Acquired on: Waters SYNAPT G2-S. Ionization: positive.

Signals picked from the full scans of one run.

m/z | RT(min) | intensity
229.131 | 0.67 | 2.0e3
197.053 | 0.73 | 2.9e3
332.095 | 0.73 | 2.2e3
102.055 | 0.73 | 2.1e3
182.058 | 0.73 | 1.7e3
204.086 | 0.79 | 3.0e3
196.072 | 0.79 | 2.7e3
238.094 | 0.79 | 2.5e3
173.092 | 0.79 | 2.4e3
184.096 | 0.79 | 2.3e3
263.110 | 0.79 | 2.2e3
188.091 | 0.79 | 2.2e3
154.061 | 0.79 | 2.1e3
114.092 | 0.79 | 2.0e3
226.070 | 0.79 | 1.9e3
186.076 | 0.79 | 1.9e3
217.155 | 0.79 | 1.4e3
155.045 | 0.79 | 1.4e3
152.033 | 0.87 | 3.0e3
142.939 | 0.87 | 2.3e3
226.118 | 0.87 | 2.2e3
132.988 | 0.93 | 2.4e3
349.139 | 0.93 | 1.7e3
150.019 | 0.93 | 1.2e3
224.053 | 0.93 | 1.2e3
254.080 | 0.93 | 8.1e2
173.961 | 0.93 | 6.7e2
145.967 | 0.93 | 5.0e2
144.081 | 0.93 | 4.9e2
353.085 | 1.01 | 2.0e3
197.006 | 1.01 | 1.8e3
230.081 | 1.01 | 1.3e3
168.029 | 1.01 | 1.3e3
350.123 | 1.01 | 1.2e3
229.098 | 1.01 | 9.1e2
331.130 | 1.01 | 8.6e2
194.960 | 1.01 | 8.6e2
124.992 | 1.01 | 7.5e2
111.009 | 1.01 | 7.5e2
271.106 | 1.01 | 6.8e2
170.063 | 1.01 | 6.2e2
181.097 | 1.07 | 2.6e3
180.102 | 1.07 | 1.9e3
366.040 | 1.07 | 1.5e3
163.087 | 1.07 | 1.0e3
236.016 | 1.07 | 9.2e2
367.063 | 1.15 | 2.2e3
191.037 | 1.15 | 1.8e3
230.103 | 1.15 | 1.7e3
268.970 | 1.15 | 1.5e3
258.109 | 1.15 | 1.2e3
134.027 | 1.15 | 3.7e2
222.038 | 1.21 | 9.7e2
309.002 | 1.21 | 9.1e2
176.033 | 1.21 | 6.0e2
117.935 | 1.21 | 4.0e2
136.932 | 1.26 | 2.7e3
142.098 | 1.26 | 2.5e3
164.108 | 1.26 | 1.2e3
167.082 | 1.26 | 9.7e2
253.116 | 1.26 | 9.5e2
368.060 | 1.26 | 7.9e2
177.959 | 1.26 | 7.3e2
366.178 | 1.26 | 7.1e2
193.931 | 1.26 | 6.3e2
269.161 | 1.26 | 5.3e2
406.098 | 1.26 | 3.9e2
283.047 | 1.26 | 3.6e2
125.987 | 1.26 | 2.8e2
151.062 | 1.34 | 2.2e3
185.093 | 1.34 | 2.0e3
185.042 | 1.34 | 1.9e3
108.045 | 1.34 | 1.7e3
273.059 | 1.34 | 1.4e3
156.139 | 1.34 | 1.3e3
172.040 | 1.34 | 8.3e2
399.089 | 1.34 | 6.7e2
206.996 | 1.34 | 3.9e2
321.081 | 1.34 | 3.1e2
159.028 | 1.34 | 2.8e2
149.023 | 1.40 | 2.6e3
110.061 | 1.40 | 2.5e3
234.084 | 1.40 | 1.2e3
113.964 | 1.40 | 1.1e3
300.053 | 1.40 | 6.4e2
115.967 | 1.40 | 4.6e2
182.997 | 1.40 | 4.0e2
112.956 | 1.40 | 3.4e2
167.032 | 1.48 | 2.6e3
251.137 | 1.48 | 2.4e3
112.076 | 1.48 | 2.2e3
365.046 | 1.48 | 2.1e3
359.038 | 1.48 | 1.2e3
209.040 | 1.48 | 1.1e3
195.912 | 1.48 | 9.2e2
166.124 | 1.48 | 9.0e2
413.266 | 1.48 | 5.5e2
159.957 | 1.48 | 4.6e2
126.972 | 1.48 | 3.6e2
159.066 | 1.53 | 2.3e3
